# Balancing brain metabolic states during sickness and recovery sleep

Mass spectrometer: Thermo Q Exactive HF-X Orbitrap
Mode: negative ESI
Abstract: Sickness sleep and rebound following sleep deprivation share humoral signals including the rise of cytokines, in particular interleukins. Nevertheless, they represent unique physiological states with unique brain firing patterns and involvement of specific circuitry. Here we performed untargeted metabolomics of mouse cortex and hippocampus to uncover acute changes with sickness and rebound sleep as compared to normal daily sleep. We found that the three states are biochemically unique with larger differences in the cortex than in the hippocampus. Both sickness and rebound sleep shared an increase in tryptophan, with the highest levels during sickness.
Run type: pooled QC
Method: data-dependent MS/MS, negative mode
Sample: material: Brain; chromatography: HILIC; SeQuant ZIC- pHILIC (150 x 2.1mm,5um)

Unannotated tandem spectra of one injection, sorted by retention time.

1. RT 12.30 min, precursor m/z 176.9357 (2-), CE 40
76.9797 3
78.9589 54
80.9632 18
156.9459 20
158.9254 10
158.9501 100
167.9306 4
176.9356 9

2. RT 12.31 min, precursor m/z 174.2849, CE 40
78.9589 45
156.9458 100

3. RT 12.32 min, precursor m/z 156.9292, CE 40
78.9589 100

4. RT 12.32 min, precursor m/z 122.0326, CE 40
66.0346 20
78.9586 30
94.0296 66
94.0375 59
122.0325 100

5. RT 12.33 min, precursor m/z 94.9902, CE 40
76.9699 100
78.9589 90
94.9904 65

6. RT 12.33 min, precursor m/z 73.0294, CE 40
72.9931 1
73.0294 100

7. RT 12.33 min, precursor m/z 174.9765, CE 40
78.9589 40
156.9460 100

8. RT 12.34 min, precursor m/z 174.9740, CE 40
78.9589 41
156.9459 100

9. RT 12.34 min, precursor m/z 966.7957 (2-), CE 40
156.9459 42
174.9565 100
350.9203 45
526.8845 26
702.8502 6

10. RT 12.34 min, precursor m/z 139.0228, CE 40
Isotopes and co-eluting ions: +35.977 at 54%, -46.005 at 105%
62.9638 18
78.9590 33
94.9805 4
109.0249 29
110.9402 6
111.0084 7
139.0233 100

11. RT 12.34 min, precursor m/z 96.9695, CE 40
78.9590 100
96.9692 17

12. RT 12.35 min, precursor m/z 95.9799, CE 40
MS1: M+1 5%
76.9702 3
77.9695 96
78.9589 100
79.9631 5
95.9801 40

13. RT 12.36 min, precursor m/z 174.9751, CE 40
78.9589 43
156.9459 100

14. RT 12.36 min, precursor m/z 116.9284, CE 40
53.0748 2
69.9018 2
74.0244 7
78.9588 2
90.0337 3
100.9257 100

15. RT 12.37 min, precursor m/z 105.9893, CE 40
59.9963 100
78.9590 25
105.9892 13

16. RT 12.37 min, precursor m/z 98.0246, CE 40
70.0296 6
89.0651 2
98.0246 100

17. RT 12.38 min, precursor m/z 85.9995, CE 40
51.0653 3
66.9500 3
78.9590 100
85.9995 77

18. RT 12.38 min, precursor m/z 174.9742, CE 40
78.9589 42
156.9460 100

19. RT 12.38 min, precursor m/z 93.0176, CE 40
65.0394 36
73.0114 53
74.9907 100
76.9875 64

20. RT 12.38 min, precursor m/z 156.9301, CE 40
78.9589 100

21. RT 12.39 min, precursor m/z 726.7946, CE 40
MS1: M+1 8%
78.9590 9
156.9459 13
174.9572 2
276.8897 10
278.8681 24
338.8606 8
356.8557 45
374.8667 100
550.8314 21

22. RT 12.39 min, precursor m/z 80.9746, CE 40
62.9638 6
78.9590 97
80.9745 100

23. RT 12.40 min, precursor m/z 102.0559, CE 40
66.0135 4
73.0296 31
84.0450 4
102.0558 100

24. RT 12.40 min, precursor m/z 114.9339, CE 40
71.0137 7
71.0503 26
97.0291 5
97.9312 30
114.9339 100

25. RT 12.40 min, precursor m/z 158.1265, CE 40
78.9590 100
79.9632 5
80.9632 16
158.1266 31

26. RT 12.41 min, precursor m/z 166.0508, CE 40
68.9957 42
78.9589 4
79.9573 51
80.9651 3
106.9182 1
122.0332 1
136.0527 5
150.0093 9
156.9463 5
166.0539 100

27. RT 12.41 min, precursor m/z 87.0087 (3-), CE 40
78.9590 100
94.9902 4

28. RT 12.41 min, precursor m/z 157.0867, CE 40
78.9590 100

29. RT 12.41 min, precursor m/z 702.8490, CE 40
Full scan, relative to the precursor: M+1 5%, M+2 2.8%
78.9589 9
156.9460 54
174.9566 100
350.9205 38

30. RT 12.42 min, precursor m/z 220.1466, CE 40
55.0441 1
55.0467 1
72.9418 1
148.0530 5
205.1020 2
205.1234 26
220.1469 100

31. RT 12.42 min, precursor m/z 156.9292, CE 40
78.9590 100

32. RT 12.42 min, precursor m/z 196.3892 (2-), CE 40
78.9590 100
116.9285 7
156.9460 3
178.8840 16
187.9097 2
214.9366 3
313.8199 6

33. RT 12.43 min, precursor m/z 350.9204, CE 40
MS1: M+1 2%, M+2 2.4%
78.9589 14
156.9460 63
174.9566 100

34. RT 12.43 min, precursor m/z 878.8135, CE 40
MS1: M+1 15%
78.9589 7
156.9461 54
174.9566 100
350.9203 43
526.8852 3

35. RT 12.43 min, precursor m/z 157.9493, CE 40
78.9590 100
79.9632 8
80.9633 6
157.9496 80

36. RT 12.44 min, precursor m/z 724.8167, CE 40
78.9589 11
149.8071 5
156.9459 64
174.9565 91
258.8809 12
276.8926 18
301.1503 5
318.8595 6
336.8688 43
354.8806 31
372.8910 100
421.8525 5
548.8629 10
598.6704 5

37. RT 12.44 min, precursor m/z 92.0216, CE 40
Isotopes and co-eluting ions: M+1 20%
58.9564 3
59.9671 7
60.9666 6
74.9907 30
75.9622 3
75.9902 100
75.9942 15
76.9613 3
92.0206 16

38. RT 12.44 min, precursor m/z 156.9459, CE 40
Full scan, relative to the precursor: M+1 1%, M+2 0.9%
78.9590 100
156.9460 93

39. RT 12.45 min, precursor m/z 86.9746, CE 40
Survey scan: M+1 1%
78.9590 100

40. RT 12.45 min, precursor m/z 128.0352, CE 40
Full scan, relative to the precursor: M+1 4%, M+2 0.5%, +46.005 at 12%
53.2997 1
60.8810 1
61.2010 1
63.2248 1
82.0295 2
97.9943 1
128.0352 100

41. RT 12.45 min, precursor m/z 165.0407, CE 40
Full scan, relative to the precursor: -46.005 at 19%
74.9907 8
79.9573 4
91.0219 4
93.0013 3
121.0295 16
149.0094 100
165.0409 20

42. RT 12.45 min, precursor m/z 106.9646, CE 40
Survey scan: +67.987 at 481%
54.5916 3
67.7097 3
76.9797 30
78.9590 100

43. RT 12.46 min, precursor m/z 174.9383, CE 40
78.9590 43
156.9460 100

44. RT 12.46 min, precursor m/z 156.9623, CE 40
78.9590 100

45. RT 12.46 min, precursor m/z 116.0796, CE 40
99.9257 100
116.0799 10

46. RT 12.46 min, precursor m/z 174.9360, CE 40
78.9590 41
156.9460 100

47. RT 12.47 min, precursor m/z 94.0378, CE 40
66.0348 10
74.0110 1
75.9899 2
76.9700 40
78.9590 25
94.0378 100

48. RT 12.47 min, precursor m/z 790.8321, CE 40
78.9591 10
156.9458 53
174.9567 100
233.0238 11
350.9207 24
511.3738 6
512.8116 7
526.8792 6
539.2213 6

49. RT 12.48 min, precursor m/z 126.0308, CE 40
75.6851 20
126.0308 100

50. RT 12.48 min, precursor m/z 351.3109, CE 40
78.9589 20
156.9460 80
174.9566 100

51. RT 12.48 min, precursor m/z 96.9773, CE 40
78.9590 100
96.9772 2

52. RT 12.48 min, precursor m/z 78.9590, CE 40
78.9589 100

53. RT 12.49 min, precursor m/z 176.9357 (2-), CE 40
76.9798 2
78.9589 51
80.9632 17
156.9459 18
158.9255 9
158.9502 100
167.9303 3
176.9357 9

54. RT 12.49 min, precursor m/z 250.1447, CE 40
70.9218 2
78.9590 15
108.1115 2
133.0264 2
178.0509 12
179.0589 5
216.8511 8
218.1188 2
231.8742 15
234.1142 3
244.8570 3
250.1448 100

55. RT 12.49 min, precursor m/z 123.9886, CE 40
60.9556 16
61.9881 42
62.9642 22
78.9588 100
94.0296 24

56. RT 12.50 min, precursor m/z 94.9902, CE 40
76.9699 100
78.9590 81
94.9904 52

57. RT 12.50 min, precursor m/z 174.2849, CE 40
78.9589 45
156.9458 100

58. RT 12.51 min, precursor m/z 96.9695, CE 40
78.9590 100
96.9696 18

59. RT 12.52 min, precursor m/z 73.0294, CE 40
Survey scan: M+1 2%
72.9928 1
73.0294 100

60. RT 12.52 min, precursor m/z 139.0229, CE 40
62.9640 20
64.0205 3
78.9590 28
80.0709 3
94.9807 4
102.1216 3
109.0249 34
110.9401 4
111.0088 7
139.0233 100

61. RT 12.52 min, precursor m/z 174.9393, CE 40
78.9590 42
156.9460 100

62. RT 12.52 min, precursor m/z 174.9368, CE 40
78.9589 41
156.9460 100

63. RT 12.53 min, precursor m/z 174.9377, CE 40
78.9589 40
156.9460 100

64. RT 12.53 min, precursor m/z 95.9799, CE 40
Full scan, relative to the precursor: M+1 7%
77.9695 100
78.9590 94
95.9801 42

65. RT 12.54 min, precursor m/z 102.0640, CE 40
73.0293 57
84.0452 15
102.0638 100

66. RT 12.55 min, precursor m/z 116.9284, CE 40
74.0244 4
100.9258 100
105.3528 2

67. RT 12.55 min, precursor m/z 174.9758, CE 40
78.9589 41
156.9459 100

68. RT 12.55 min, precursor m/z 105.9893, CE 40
59.9963 100
78.9589 30
105.9892 16

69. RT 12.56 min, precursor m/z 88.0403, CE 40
78.9589 88
80.9632 76
88.0402 100

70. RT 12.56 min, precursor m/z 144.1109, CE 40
83.0496 8
99.9257 92
101.0607 7
141.1107 5
144.1109 100

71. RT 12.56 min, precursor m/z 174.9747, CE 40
78.9590 43
156.9460 100

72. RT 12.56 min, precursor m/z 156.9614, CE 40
78.9590 100

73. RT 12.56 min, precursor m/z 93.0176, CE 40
65.0395 27
73.0115 47
74.9907 100
76.9875 54

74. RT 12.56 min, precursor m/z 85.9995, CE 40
64.0156 2
78.9590 100
85.9995 56
